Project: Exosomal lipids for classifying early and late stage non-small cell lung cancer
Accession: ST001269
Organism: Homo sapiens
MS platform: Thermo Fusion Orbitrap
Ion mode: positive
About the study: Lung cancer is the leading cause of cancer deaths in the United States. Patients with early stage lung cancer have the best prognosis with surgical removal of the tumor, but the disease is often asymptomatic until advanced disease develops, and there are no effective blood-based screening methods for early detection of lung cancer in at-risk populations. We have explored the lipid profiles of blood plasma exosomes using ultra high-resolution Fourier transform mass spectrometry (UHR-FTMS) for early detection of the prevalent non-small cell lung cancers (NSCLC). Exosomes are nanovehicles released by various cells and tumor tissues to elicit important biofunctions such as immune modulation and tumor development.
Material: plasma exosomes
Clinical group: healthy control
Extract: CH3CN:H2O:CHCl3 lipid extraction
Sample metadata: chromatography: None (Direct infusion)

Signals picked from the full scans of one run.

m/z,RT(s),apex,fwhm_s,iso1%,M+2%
517.305,368,5.7e4,172,-,-
432.368,368,5.3e4,162,-,-
317.215,368,5.0e4,248,-,-
600.882,368,4.5e4,59,-,-
739.651,368,4.4e4,210,-,-
195.138,368,4.4e4,102,-,-
352.321,368,4.3e4,167,-,-
756.554,368,4.3e4,254,-,-
813.620,368,3.7e4,70,-,-
624.236,374,7.5e4,248,-,-
1213.599,374,5.4e4,54,-,-
301.211,374,5.2e4,248,-,-
767.535,374,5.1e4,242,-,-
925.805,374,4.7e4,254,-,-
441.298,374,4.6e4,43,-,-
236.209,374,3.5e4,70,-,-
673.581,374,3.2e4,32,-,-
788.616,379,7.9e4,254,-,-
820.739,379,6.5e4,248,-,-
195.102,384,3.2e6,254,12,-
680.480,384,3.1e6,232,44,9
288.290,384,3.1e6,232,17,-
244.263,384,2.8e6,119,15,-
753.614,384,1.9e6,254,41,-
902.817,384,1.8e6,254,63,18
900.802,384,1.6e6,54,-,-
286.274,384,1.2e6,254,19,-
432.280,384,1.2e6,178,-,-
388.254,384,1.2e6,183,16,-
663.454,384,1.1e6,232,48,-
476.307,384,1.0e6,167,21,-
272.295,384,9.4e5,119,16,-
666.618,384,9.3e5,254,48,12
877.805,384,8.6e5,254,-,-
344.228,384,8.6e5,189,13,-
316.321,384,8.2e5,226,20,-
786.601,384,7.1e5,38,-,-
520.333,384,7.0e5,167,19,-
675.678,384,7.0e5,254,-,-
228.269,384,6.3e5,254,-,-
300.202,384,5.5e5,194,-,-
258.279,384,5.2e5,254,-,-
782.570,384,4.3e5,254,-,-
760.585,384,4.2e5,254,-,-
314.305,384,4.2e5,248,18,-
899.789,384,3.9e5,254,-,-
327.201,384,3.8e5,183,-,-
872.770,384,3.7e5,254,-,-
316.212,384,3.5e5,254,-,-
784.585,384,3.5e5,124,-,-
848.770,384,3.4e5,254,-,-
736.543,384,3.2e5,119,48,-
850.786,384,3.1e5,38,55,19
304.285,384,3.0e5,119,19,-
829.799,384,2.9e5,254,-,-
560.328,384,2.8e5,172,-,-
516.302,384,2.7e5,178,-,-
668.634,384,2.6e5,254,-,-
604.354,384,2.4e5,167,-,-
186.222,384,2.0e5,254,-,-
958.880,384,1.8e5,264,-,-
277.180,384,1.7e5,248,-,-
331.224,384,1.7e5,119,-,-
846.755,384,1.6e5,248,-,-
332.316,384,1.5e5,119,-,-
564.447,384,1.5e5,162,26,-
694.496,384,1.4e5,102,47,-
933.867,384,1.4e5,119,-,-
447.347,384,1.3e5,248,-,-
271.274,384,1.3e5,119,-,-
775.595,384,1.2e5,254,-,-
608.473,384,1.2e5,178,-,-
411.431,384,1.2e5,102,-,-
303.193,384,1.2e5,119,-,-
822.755,384,1.1e5,248,-,-
808.585,384,1.1e5,254,-,-
642.619,384,1.1e5,248,-,-
565.362,384,1.0e5,178,-,-
692.407,384,1.0e5,167,-,-
879.820,384,1.0e5,108,-,-
988.927,384,9.9e4,242,54,-
302.269,384,9.9e4,119,-,-
369.384,384,9.7e4,119,-,-
259.190,384,9.6e4,102,-,-
681.637,384,9.3e4,254,-,-
685.203,384,9.1e4,254,-,-
474.291,384,8.8e4,178,-,-
415.254,384,8.7e4,178,-,-
652.412,384,8.6e4,145,-,-
780.552,384,8.6e4,248,-,-
209.154,384,8.4e4,248,-,-
328.357,384,8.4e4,226,-,-
281.175,384,8.3e4,156,-,-
275.162,384,8.2e4,70,-,-
906.710,384,8.2e4,92,-,-
280.097,384,7.9e4,248,-,-
202.180,384,7.8e4,248,-,-
538.539,384,7.3e4,248,-,-
271.319,384,7.1e4,194,-,-
227.128,384,7.1e4,102,-,-
